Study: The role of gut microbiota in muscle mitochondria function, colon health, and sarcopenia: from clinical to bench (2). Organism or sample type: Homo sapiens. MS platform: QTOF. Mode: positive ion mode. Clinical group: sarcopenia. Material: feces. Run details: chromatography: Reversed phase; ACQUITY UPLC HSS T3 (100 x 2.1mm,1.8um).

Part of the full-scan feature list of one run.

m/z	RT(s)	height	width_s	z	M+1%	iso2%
267.121	183	9.1e2	18	-	-	-
264.105	183	6.0e2	3	-	-	-
416.212	183	3.6e2	2	-	-	-
306.171	183	3.3e2	3	-	-	-
111.080	183	3.2e2	2	-	-	-
355.169	183	3.1e2	2	-	-	-
299.196	183	5.9e2	4	-	-	-
198.113	183	4.0e2	2	-	-	-
111.044	183	3.8e2	4	-	-	-
249.160	183	3.4e2	6	-	-	-
273.217	184	1.1e3	3	-	-	-
199.028	184	1.7e3	3	-	-	-
525.265	184	8.2e2	3	-	-	-
205.045	184	5.2e2	2	-	-	-
274.013	184	3.4e2	2	-	-	-
214.086	185	8.8e2	4	-	-	-
127.006	185	7.7e2	3	-	-	-
144.081	185	7.0e2	5	-	-	-
168.081	185	5.8e2	3	-	-	-
89.060	185	3.4e2	2	-	-	-
186.092	185	3.4e2	2	-	-	-
248.140	185	3.2e2	3	-	-	-
125.059	185	2.9e2	3	-	-	-
275.140	185	6.7e2	3	-	-	-
143.073	185	5.0e2	3	-	-	-
341.207	185	4.5e2	9	-	-	-
256.191	186	1.2e3	4	-	-	-
312.144	186	5.9e2	3	-	-	-
327.171	186	3.9e2	3	-	-	-
296.185	186	2.4e2	4	-	-	-
309.131	186	4.8e2	21	-	-	-
324.144	186	3.0e2	6	-	-	-
111.080	186	2.5e2	2	-	-	-
344.185	187	1.1e3	3	-	-	-
279.170	187	9.0e2	5	-	-	-
479.209	187	6.9e2	6	-	-	-
130.065	187	5.6e2	12	-	-	-
79.055	187	4.6e2	18	-	-	-
181.122	187	3.0e2	3	-	-	-
307.116	187	3.7e2	8	-	-	-
